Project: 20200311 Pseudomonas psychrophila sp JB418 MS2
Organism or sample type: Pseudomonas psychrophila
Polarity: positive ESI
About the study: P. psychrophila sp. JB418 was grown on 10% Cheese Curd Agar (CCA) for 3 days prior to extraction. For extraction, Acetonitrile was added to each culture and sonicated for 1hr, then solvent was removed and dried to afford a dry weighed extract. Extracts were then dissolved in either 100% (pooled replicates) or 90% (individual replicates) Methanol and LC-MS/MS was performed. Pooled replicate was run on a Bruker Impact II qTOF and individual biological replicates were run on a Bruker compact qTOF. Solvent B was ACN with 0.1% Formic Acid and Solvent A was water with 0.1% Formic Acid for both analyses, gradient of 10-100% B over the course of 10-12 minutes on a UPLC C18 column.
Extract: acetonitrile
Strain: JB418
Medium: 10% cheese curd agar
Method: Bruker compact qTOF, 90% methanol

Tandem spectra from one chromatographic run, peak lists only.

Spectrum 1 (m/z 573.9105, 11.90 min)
strong (>30%): 172.1172 177.1134 191.1119 236.1624 277.2101 277.2405 278.2231 318.2372 390.7595 459.3065 473.9716 474.0913 531.0411 531.0911 533.0398 537.6739 549.0495 564.0715 571.3105 572.3245
medium (5-30%): 147.0792 166.0073 170.1016 209.1248 233.2017 271.2121 408.9371 551.0316

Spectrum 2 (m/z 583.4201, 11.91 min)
strong (>30%): 581.3723 583.4145
medium (5-30%): 184.9929 186.9820
weak (<5%): 148.9696 157.0974 167.0061 174.1227 185.9010 199.0902 242.9522 273.0725 281.0402 281.8994 283.1620 304.2798 311.2984 317.1689 330.3161 331.1894 356.1862 371.1274 422.3003 423.8674 448.3116 479.4067 515.3326 545.1373

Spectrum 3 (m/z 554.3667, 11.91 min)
strong (>30%): 554.3666
medium (5-30%): 148.9742 149.0279 156.0779 156.9977 166.0926 166.1748 177.1099 187.0171 214.9872 215.1347 216.9257 277.0697 294.0575 309.1975 313.2039 320.2528 332.1025 367.1530 374.1973 384.0245 425.3384 491.0092 551.3557 551.5108 551.6302 552.3581 552.6310

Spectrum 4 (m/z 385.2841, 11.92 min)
strong (>30%): 144.9772 148.9462 156.0100 165.0959 172.0309 172.1175 175.9988 184.0247 197.1046 201.9407 202.0020 204.0294 208.0900 214.1818 218.0699 224.0458 294.3181 318.2320 324.3140
medium (5-30%): 150.9880 159.0080 179.9654 180.9284 185.0559 190.0061 219.2185 235.0518 383.2925

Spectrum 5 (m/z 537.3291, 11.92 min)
strong (>30%): 537.3365
medium (5-30%): 172.1179 471.1012 473.1034
weak (<5%): 157.0176 173.8582 174.1064 175.0117 184.8844 186.0900 256.2564 266.1733 270.0162 282.2764 286.0330 318.7911 320.2607 363.7817 367.0984 408.7758 472.0964 472.1296 472.1583 473.1477 474.1085 474.1664 535.3441 535.3911

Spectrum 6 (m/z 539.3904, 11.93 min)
strong (>30%): 537.3376 539.3885
medium (5-30%): 172.1153 256.2600 311.2913 473.0957 537.4453
weak (<5%): 284.2943 288.0295 309.2740 473.1595 474.1113

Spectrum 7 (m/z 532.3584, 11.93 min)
strong (>30%): 471.1106 532.3592
medium (5-30%): 165.0977 170.9873 172.1203 174.1053 204.0907 232.0887 239.0575 278.2146 312.0171 316.1708 318.0658 363.7907 365.1161 367.1022 403.2345 463.3463 465.9151 471.2114 472.1518 489.3995 489.7956 503.3416 513.2804 515.3410 515.4045 530.3673

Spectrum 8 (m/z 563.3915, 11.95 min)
strong (>30%): 561.3987 563.3880
medium (5-30%): 243.1490 271.1881 293.2075 293.2233 321.2412 447.3143 475.3287 475.3631
weak (<5%): 243.1750 267.2704 271.2119 282.3523 283.2833 300.2590 311.2774 339.2901 346.7905 378.2579 398.2931 419.2828 476.3295 477.3678 496.2261 532.3486 532.9167 561.5658

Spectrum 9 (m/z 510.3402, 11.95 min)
strong (>30%): 510.3413
medium (5-30%): 161.1415 177.1167 178.9907 184.1023 185.0271 186.0276 213.2160 215.0894 233.0257 238.9057 263.2468 276.2529 299.2954 311.2981 320.2446 333.8870 342.1761 369.1611 373.2308 375.0212 383.2727 425.2254 471.0885 472.0938 508.2538 508.3214 508.3628

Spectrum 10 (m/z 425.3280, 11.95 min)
strong (>30%): 154.0022 166.9954 169.0174 423.3373
medium (5-30%): 162.9889 172.0270 174.0112 175.0273 183.0446 187.0224 189.0558 200.0325 203.1269 209.0798 224.0612 235.0622 240.2555 260.0413 273.1749 295.0463 301.1515 310.1203 311.3149 315.1127 315.1417 328.1631 381.3120 423.3987

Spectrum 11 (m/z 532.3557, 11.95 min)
strong (>30%): 532.3518
medium (5-30%): 150.0870 158.1256 172.1213 177.1172 208.1323 210.0398 225.2020 239.1464 239.1740 250.9119 262.0674 319.1302 365.0957 365.1129 365.1512 377.1816 397.1776 403.2309 459.2269 465.3340 471.1014 471.1696 472.1058 515.3624 529.4476 530.4534 530.5134

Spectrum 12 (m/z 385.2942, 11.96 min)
strong (>30%): 385.2909
weak (<5%): 148.9721 155.0150 157.0125 157.0351 160.0022 167.0497 170.0365 172.1192 173.1537 174.9731 178.9973 184.0013 184.8900 188.0252 201.9463 215.9661 225.9690 226.1906 232.8616 236.0087 268.2693 296.3118 314.2401 324.3378 325.3337 383.2661 383.3148

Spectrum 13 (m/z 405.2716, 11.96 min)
strong (>30%): 180.0791 196.1157
medium (5-30%): 147.0849 149.0295 161.0114 161.0319 171.0667 173.0123 178.0771 180.1060 181.0837 194.0986 197.1170 201.8566 226.9893 232.0984 243.0250 251.0719 283.2560 293.1312 313.2023 315.2231 335.2313 336.2430 347.1662 365.2632 375.2368 390.1722

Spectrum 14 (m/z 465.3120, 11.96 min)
strong (>30%): 172.1169 463.3001
medium (5-30%): 150.9827 155.0474 162.9951 172.0264 173.1169 174.9995 183.1045 186.0167 197.9861 205.0403 212.9849 220.0504 224.1569 229.0640 230.0465 238.0008 247.0580 258.1374 266.0692 271.2086 277.1009 312.2051 349.1825 416.3181 463.2477 465.3052

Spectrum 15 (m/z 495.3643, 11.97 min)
strong (>30%): 493.3174 495.3661
weak (<5%): 493.4370

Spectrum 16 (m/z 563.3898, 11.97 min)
strong (>30%): 475.3358 561.4009 563.3962
medium (5-30%): 180.1021 243.1549 247.2421 271.1878 293.2127 294.2063 321.2404 419.2800 420.2853 447.3032 448.3195 476.3601 477.3582 532.3602 561.4843
weak (<5%): 153.1292 180.9992 199.0333 244.1628 265.1415 426.3575 453.4050 476.4061 483.4937 502.3221

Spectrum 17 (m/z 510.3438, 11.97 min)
strong (>30%): 510.3411
medium (5-30%): 154.1336 168.0163 173.1406 177.1163 178.1154 179.0312 201.8688 213.2296 222.1001 248.9425 256.2661 256.7960 265.1373 265.1811 265.2646 274.2663 276.1435 283.2613 283.2905 301.2745 328.1774 376.9767 407.3470 471.1107 495.3762 508.3174 508.3848

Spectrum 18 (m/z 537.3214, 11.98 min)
strong (>30%): 144.8685 155.1393 172.1131 172.8737 186.0908 211.0453 219.2032 227.7963 256.2617 262.7988 282.2783 292.8170 307.0471 311.2945 318.2495 318.7907 363.7883 364.7894 367.1065 380.9481 381.7949 403.2696 453.8075 466.9551 471.0906 494.2646 535.3540 535.3700

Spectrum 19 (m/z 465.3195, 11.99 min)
strong (>30%): 463.3000
medium (5-30%): 145.1017 148.9837 149.0233 160.0213 165.0207 169.0510 170.0131 172.1138 173.0709 173.1111 185.0297 219.0407 220.0249 221.0279 243.0191 247.0616 269.9666 271.1881 279.8361 352.2238 356.2810 389.6957 395.0592 404.1809 404.8184 425.2189 463.2601

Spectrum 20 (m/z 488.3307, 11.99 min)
strong (>30%): 488.3292
medium (5-30%): 151.1116 166.0868 169.1597 191.1086 195.0472 202.0159 208.9367 209.1109 210.1149 218.0741 236.9500 240.9642 277.9966 283.9061 284.9961 320.2746 359.2073 394.2410 464.9917 471.3570 486.2868 486.3626 486.4003
weak (<5%): 177.1071 262.1470 343.1976 375.1884

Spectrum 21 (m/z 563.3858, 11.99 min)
strong (>30%): 561.4023
medium (5-30%): 156.9802 243.1629 265.1812 271.1835 293.2044 321.2373 321.2761 419.2691 447.3099 453.3415 475.3287 475.3889 476.3490 477.3481
weak (<5%): 146.9629 226.9473 237.7909 265.2656 266.1852 285.1098 294.2008 323.2489 336.2338 427.3411 454.3425 476.3856 477.4251

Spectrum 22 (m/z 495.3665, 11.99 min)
strong (>30%): 493.3163
medium (5-30%): 495.3631

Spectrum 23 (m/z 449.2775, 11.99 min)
strong (>30%): 151.1062 156.0725 157.0786 167.1118 170.1048 179.9753 184.9008 186.0854 192.9516 195.9955 199.1091 215.0124 243.1145 250.8135 261.1303 273.1863 308.2415 321.0592 337.1559 337.2247 338.4171 341.2723 377.1979 389.2229 389.2711 403.3122 429.2824 447.2555

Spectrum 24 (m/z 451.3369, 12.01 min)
strong (>30%): 449.2882
medium (5-30%): 451.3354
weak (<5%): 156.1056 186.0867 199.0896 317.2044

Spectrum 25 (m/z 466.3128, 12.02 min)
strong (>30%): 172.1199 243.1855 355.2823 464.2961 464.3314
medium (5-30%): 156.1438 166.1632 168.0481 171.0752 173.1183 175.0806 189.1055 205.0078 206.0101 226.9456 230.0372 243.1582 281.9799 286.0352 291.2158 306.1016 341.1987 378.3099 418.2977 463.2770 463.3195 464.2498 464.4336

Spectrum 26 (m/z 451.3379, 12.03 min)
strong (>30%): 449.2876
medium (5-30%): 451.3438
weak (<5%): 155.0667 155.1009 156.0747 163.1471 172.1191 204.8814 303.3058 375.2067 447.3641 449.4084 449.4392

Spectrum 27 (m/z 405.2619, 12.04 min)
strong (>30%): 405.2613
medium (5-30%): 178.0768 179.0897 180.0817 196.1121 197.1163 293.1261
weak (<5%): 145.0694 149.0238 164.0609 165.0046 171.0607 172.1141 177.0939 181.0869 189.0018 201.0493 210.1369 212.0570 284.2584 284.2817 294.1283 295.1501 334.1751 335.1746 349.2009 372.2997 403.1890

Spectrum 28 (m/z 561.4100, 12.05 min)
strong (>30%): 243.1529 265.1782 271.1911 293.2401 321.2339 321.2586 322.2516 447.3094 453.2258 475.3445 559.4470 559.5117
medium (5-30%): 180.1343 181.0817 184.0706 187.1309 195.1750 218.0759 223.0087 243.2022 252.0898 268.0764 299.2220 314.0369 329.1973 419.2852 445.2670 476.4115

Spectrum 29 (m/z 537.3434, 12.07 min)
strong (>30%): 537.3378
weak (<5%): 144.9929 145.0187 161.9817 173.8776 180.8948 186.0898 217.8030 230.1333 256.2728 262.8022 262.8326 282.2771 291.7997 311.2961 318.7852 319.7997 320.2512 373.0870 401.2378 408.7821 426.3274 426.8282 471.1350 475.3114 535.2609 535.3335 535.3932

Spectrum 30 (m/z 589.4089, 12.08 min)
strong (>30%): 148.9479 149.0287 161.1298 173.0379 177.1069 187.0649 223.1345 225.2238 227.1348 228.1348 261.1267 271.1932 272.1996 277.1119 279.2280 293.1671 293.2094 298.2049 319.2269 320.2585 419.1472 419.2735 445.2871 451.3381 455.3239 501.3553 503.3823 505.3637
